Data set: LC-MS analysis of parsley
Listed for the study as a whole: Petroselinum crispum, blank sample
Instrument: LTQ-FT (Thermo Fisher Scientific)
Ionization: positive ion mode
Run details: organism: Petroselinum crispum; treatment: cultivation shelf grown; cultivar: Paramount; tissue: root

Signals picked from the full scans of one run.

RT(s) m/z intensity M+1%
590 218.9835 6.5e4 -
590 642.8770 4.4e4 -
590 351.0007 4.2e4 -
590 629.9066 3.3e4 -
590 558.5846 3.3e4 -
590 526.9005 3.2e4 -
590 667.8993 3.1e4 -
590 726.8657 2.9e4 -
592 1105.7652 8.2e4 -
592 243.0003 8.2e4 -
592 921.4799 7.9e4 -
592 426.9527 7.5e4 32
592 459.4641 6.0e4 78
592 496.4410 4.9e4 -
592 520.0870 4.9e4 -
592 280.9928 4.5e4 -
592 394.9193 4.5e4 -
592 451.0694 4.4e4 -
592 750.9866 4.2e4 -
592 680.9095 4.1e4 -
592 553.9305 3.9e4 -
592 654.9132 3.6e4 -
592 666.9104 3.5e4 -
592 624.4184 3.3e4 -
593 539.9322 1.2e5 56
593 460.7404 5.6e4 -
593 511.9372 3.9e4 -
593 460.4632 3.9e4 -
593 481.4453 3.8e4 -
593 490.6088 3.6e4 -
593 492.9756 3.5e4 -
593 638.9172 3.1e4 -
593 555.9000 3.1e4 -
593 605.9075 3.0e4 -
595 394.9238 9.7e4 -
595 425.3016 8.3e4 -
595 1353.9933 7.9e4 -
595 709.9044 7.5e4 -
595 613.8868 5.0e4 -
595 378.9956 4.9e4 -
595 630.9344 4.9e4 62
595 427.9497 4.3e4 -
595 169.0452 4.3e4 -
595 510.9404 4.0e4 -
595 423.9477 3.4e4 -
595 673.2437 3.2e4 -
596 966.1198 8.5e4 -
596 582.8937 7.1e4 -
596 479.8524 6.9e4 -
596 623.9196 4.7e4 -
596 870.8385 4.6e4 -
596 642.8855 4.1e4 -
596 696.8751 3.8e4 -
596 585.8918 3.6e4 -
596 355.9796 3.5e4 -
596 539.4354 3.3e4 -
596 327.4840 3.2e4 -
596 753.8654 3.0e4 -
597 614.3575 9.6e4 -
597 610.8891 8.6e4 -
597 960.9619 6.4e4 -
597 565.9300 5.7e4 -
597 842.1113 4.2e4 -
597 559.8880 4.0e4 -
597 448.5407 4.0e4 -
597 267.0196 3.6e4 -
597 596.9227 3.5e4 -
597 710.5707 3.5e4 179
597 867.8458 3.5e4 -
597 629.9361 3.5e4 -
599 502.6484 1.2e5 -
599 243.9970 8.8e4 -
599 667.4124 6.1e4 57
599 957.1293 5.2e4 -
599 490.9433 4.7e4 -
599 491.9297 4.5e4 -
599 482.7479 4.2e4 -
599 268.0139 4.0e4 -
599 127.3339 3.4e4 -
599 643.8787 3.3e4 -
600 394.9371 1.2e5 -
600 538.9354 9.6e4 -
600 921.4990 9.4e4 -
600 425.3186 9.2e4 -
600 1105.7887 9.0e4 -
600 368.6100 8.9e4 -
600 460.7615 8.0e4 -
600 519.9618 6.8e4 -
600 963.5336 6.7e4 -
600 583.8947 6.7e4 -
600 633.9166 5.3e4 -
600 709.9060 4.8e4 -
600 747.8669 4.0e4 -
600 611.6060 3.6e4 -
600 329.9823 3.0e4 -
602 394.9402 9.8e4 -
602 483.7209 7.9e4 -
602 280.9928 6.8e4 -
602 745.5434 5.6e4 -
602 611.8900 5.3e4 -
602 496.9079 4.5e4 -
602 327.4880 3.6e4 -
602 566.4305 3.5e4 -
603 564.7181 6.7e4 -
603 509.9398 6.6e4 -
603 631.4352 5.0e4 -
603 524.9032 4.8e4 -
603 679.9091 4.6e4 -
603 458.4654 4.5e4 -
603 450.7868 4.0e4 -
603 220.5894 3.8e4 -
604 612.6472 1.2e5 -
604 519.5866 8.3e4 -
604 482.1014 8.1e4 -
604 309.9743 5.3e4 -
604 218.9825 4.8e4 -
604 517.5943 4.6e4 -
604 527.0745 3.9e4 -
604 666.9133 3.4e4 -
606 518.0910 1.0e5 -
606 396.9606 4.7e4 -
606 520.9650 4.3e4 -
606 653.9091 3.1e4 -
607 394.9333 1.2e5 -
607 846.0695 9.8e4 -
607 921.4852 9.5e4 -
607 425.3130 8.4e4 -
607 197.0407 8.3e4 -
607 1343.8850 8.2e4 -
607 400.9387 8.2e4 -
607 327.9849 8.0e4 -
607 1348.9164 7.1e4 -
607 450.5050 6.9e4 -
607 566.9294 6.8e4 -
607 711.9040 6.3e4 -
607 674.4837 5.9e4 -
607 481.9437 4.8e4 96
607 749.4237 4.6e4 -
607 257.9770 3.8e4 -
607 169.0457 3.8e4 -
607 401.9394 3.7e4 -
607 219.9842 3.4e4 -
607 754.8602 3.2e4 -
609 847.0646 1.2e5 -
609 563.8336 1.2e5 -
609 481.1350 1.1e5 -
609 613.6916 1.1e5 -
609 641.8822 1.0e5 -
609 218.9836 9.6e4 -
609 520.7139 9.2e4 -
609 839.1670 9.1e4 -
609 610.5692 9.0e4 -
609 280.9931 8.7e4 -
609 845.0760 8.4e4 -
609 368.5996 8.2e4 -
609 671.9659 8.2e4 -
609 483.0717 8.1e4 -
609 460.7464 7.9e4 -
609 243.0004 7.9e4 -
609 642.8776 7.3e4 -
609 561.6345 7.0e4 -
609 615.7909 7.0e4 -
609 480.4928 6.8e4 -
609 560.7598 6.6e4 -
609 151.0352 6.5e4 -
609 562.5122 6.5e4 -
609 559.4525 6.4e4 -
609 840.1461 6.4e4 -
609 480.1725 6.3e4 -
609 1129.4026 6.2e4 -
609 540.9332 5.9e4 -
609 841.1275 5.8e4 -
609 1118.8732 5.4e4 -
609 402.9359 5.0e4 -
609 517.3468 5.0e4 -
609 439.9322 5.0e4 -
609 516.7275 4.9e4 -
609 565.6049 4.7e4 -
609 609.5357 4.6e4 -
609 449.9421 4.5e4 -
609 448.2614 4.4e4 -
609 564.2755 4.1e4 -
609 449.3802 4.0e4 -
609 654.8598 3.8e4 -
609 328.9856 3.8e4 -
609 468.9133 3.5e4 -
609 327.4729 3.1e4 -
610 1125.8707 1.1e5 -
610 518.8378 9.9e4 -
610 481.7789 8.3e4 -
610 516.2338 7.5e4 -
610 751.7710 7.4e4 -
610 520.3376 6.1e4 -
610 151.0347 6.1e4 -
610 612.8857 5.1e4 -
610 450.2232 4.9e4 -
610 611.6053 4.9e4 -
610 1126.1042 4.7e4 -
610 452.9499 4.6e4 -
610 682.9106 4.3e4 -
610 458.9653 3.8e4 -
610 652.9142 3.8e4 -
611 394.9263 1.2e5 -
611 538.9353 9.2e4 -
611 425.3052 8.9e4 -
611 427.9500 5.8e4 -
611 691.0934 4.6e4 -
611 712.9032 4.5e4 -
611 558.5844 4.5e4 -
611 480.8137 4.2e4 -
611 295.9685 3.5e4 -
613 192.0620 8.3e4 -
643 280.8295 2.9e4 -
646 691.1209 5.8e4 -
646 552.9007 5.5e4 -
646 502.6382 3.6e4 -
646 789.8482 3.5e4 -
648 274.8731 4.2e4 -
648 382.7627 3.6e4 -
648 691.0845 3.3e4 -
648 442.7961 3.0e4 -
649 280.8295 4.9e4 -
649 614.3064 4.7e4 -
649 542.7317 3.1e4 -
651 526.7578 3.0e4 -
652 212.8413 5.9e4 -
652 724.5651 4.3e4 -
652 776.5780 3.2e4 -
652 860.5411 2.9e4 -
654 212.8422 1.1e5 -
654 614.3146 7.9e4 -
654 552.8844 7.0e4 -
654 522.6965 6.4e4 -
654 691.0989 6.3e4 -
654 466.7245 5.6e4 -
654 502.6241 4.6e4 -
654 534.7120 3.7e4 -
654 394.9206 3.6e4 -
654 798.5097 3.1e4 -
654 366.7893 3.0e4 -
654 1105.7357 2.9e4 -
655 638.6060 1.1e5 -
655 708.5913 5.5e4 -
655 792.5518 4.3e4 -
655 438.7350 4.0e4 -
655 780.5364 4.0e4 -
655 608.6559 3.6e4 -
655 680.6023 3.1e4 -
655 782.5353 3.0e4 -
655 866.4964 2.9e4 -
655 728.5239 2.9e4 -
657 432.7269 1.2e5 -
657 622.6316 1.1e5 16
657 538.6703 1.1e5 -
657 470.6829 1.1e5 -
657 454.7090 8.2e4 -
657 556.6426 6.9e4 -
657 280.8297 6.7e4 -
657 628.5882 5.8e4 -
657 606.6062 5.6e4 -
657 796.5120 5.3e4 -
657 712.5497 5.2e4 -
657 696.5757 5.2e4 -
657 416.7530 5.0e4 -
657 472.6809 4.4e4 -
657 590.6320 4.3e4 -
657 386.7215 4.3e4 -
657 864.4988 4.2e4 -
657 434.7246 4.1e4 -
657 644.5622 3.9e4 -
657 880.4737 3.8e4 -
657 348.7656 3.8e4 -
657 608.6044 3.6e4 -
657 812.4854 3.6e4 -
657 612.6147 3.6e4 -
657 882.4705 3.6e4 -
657 718.5064 3.6e4 -
657 714.5481 3.5e4 -
657 690.5682 3.3e4 -
657 630.5858 3.0e4 -
657 674.6458 2.9e4 -
658 706.5936 8.2e4 -
658 722.5670 7.0e4 -
658 606.6581 7.0e4 -
658 690.6196 6.4e4 -
658 640.6040 5.9e4 -
658 540.6686 5.7e4 -
658 298.8018 5.6e4 -
658 774.5807 5.1e4 -
658 590.6842 3.8e4 -
658 692.6169 3.7e4 -
658 698.5728 3.4e4 -
658 506.7224 3.3e4 -
658 814.4822 3.1e4 -
660 364.7911 8.4e4 -
660 466.7248 6.3e4 -
660 790.5552 6.1e4 -
660 806.5287 6.0e4 -
660 432.7785 5.4e4 -
660 382.7632 4.8e4 -
660 874.5158 4.7e4 -
660 348.8172 4.4e4 -
660 858.5432 4.3e4 -
660 808.5262 4.0e4 -
660 450.7508 3.2e4 -
660 976.4503 3.1e4 -
660 876.5139 2.9e4 -
660 944.5027 2.9e4 -
661 616.6755 1.2e5 -
661 532.7141 1.1e5 -
661 700.6369 1.0e5 12
661 448.7525 9.9e4 -
661 716.6112 9.7e4 -
661 634.6473 7.8e4 -
661 684.6634 7.4e4 -
661 600.7016 6.9e4 -
661 516.7400 6.6e4 -
661 550.6861 6.6e4 -
661 686.6610 5.4e4 -
661 952.5223 4.6e4 -
661 618.6733 4.1e4 -
661 602.6999 3.8e4 -
661 668.6889 3.8e4 -
661 752.6509 3.8e4 -
661 890.4908 3.4e4 -
661 836.6126 2.9e4 -
662 206.8852 1.1e5 -
662 784.5983 7.3e4 -
662 852.5867 6.1e4 -
662 800.5727 5.7e4 -
662 768.6248 5.6e4 -
662 718.6091 5.6e4 -
662 206.8847 5.5e4 -
662 786.5965 5.5e4 -
662 802.5695 5.1e4 -
662 770.6221 4.7e4 -
662 886.5318 4.5e4 -
662 884.5337 4.5e4 -
662 854.5843 3.9e4 -
662 870.5574 3.8e4 -
662 920.5744 3.7e4 -
662 936.5474 3.5e4 -
662 1036.4807 3.3e4 -
662 1020.5088 3.2e4 -
662 938.5473 3.2e4 -
664 612.7163 7.7e4 -
664 1038.4826 4.4e4 -
665 552.8945 1.0e5 -
665 502.6305 6.7e4 -
665 394.9265 5.2e4 -
665 664.7304 3.4e4 -
665 662.8691 3.3e4 -
665 746.8311 3.3e4 -
665 368.5982 3.1e4 -
667 614.3224 1.2e5 -
667 691.1093 1.0e5 -
667 444.7942 8.8e4 -
667 789.8338 6.0e4 -
667 512.7816 5.1e4 -
667 360.8327 4.4e4 -
667 730.7201 4.1e4 -
667 921.4684 3.8e4 -
667 460.7464 3.7e4 -
667 830.6087 3.5e4 -
667 578.9084 3.4e4 -
667 748.6922 3.2e4 -
667 702.6672 3.2e4 -
667 504.8717 2.9e4 -
668 914.6189 6.9e4 -
668 698.6762 4.1e4 -
668 462.7662 4.0e4 -
668 627.6912 4.0e4 -
668 1082.5421 4.0e4 -
668 989.5443 3.4e4 -
668 728.6738 3.3e4 -
668 889.6087 3.2e4 -
668 686.6931 3.0e4 -
668 816.6790 2.8e4 -
668 626.7883 2.8e4 -
670 426.8223 9.5e4 -
670 662.7327 8.5e4 -
670 998.5802 7.5e4 -
670 342.8608 7.4e4 -
670 596.7430 6.8e4 -
670 494.8099 5.2e4 -
670 703.6663 5.1e4 47
670 916.6156 4.9e4 -
670 1000.5781 4.7e4 -
670 661.6858 4.4e4 -
670 653.6990 4.2e4 -
670 1084.5399 4.0e4 -
670 729.6732 3.8e4 -
670 879.5782 3.7e4 -
670 753.6357 3.7e4 -
670 862.7008 3.6e4 -
670 966.5370 3.6e4 -
670 410.8483 3.5e4 -
670 1116.4864 3.4e4 -
670 982.6061 3.4e4 -
670 710.7513 3.3e4 -
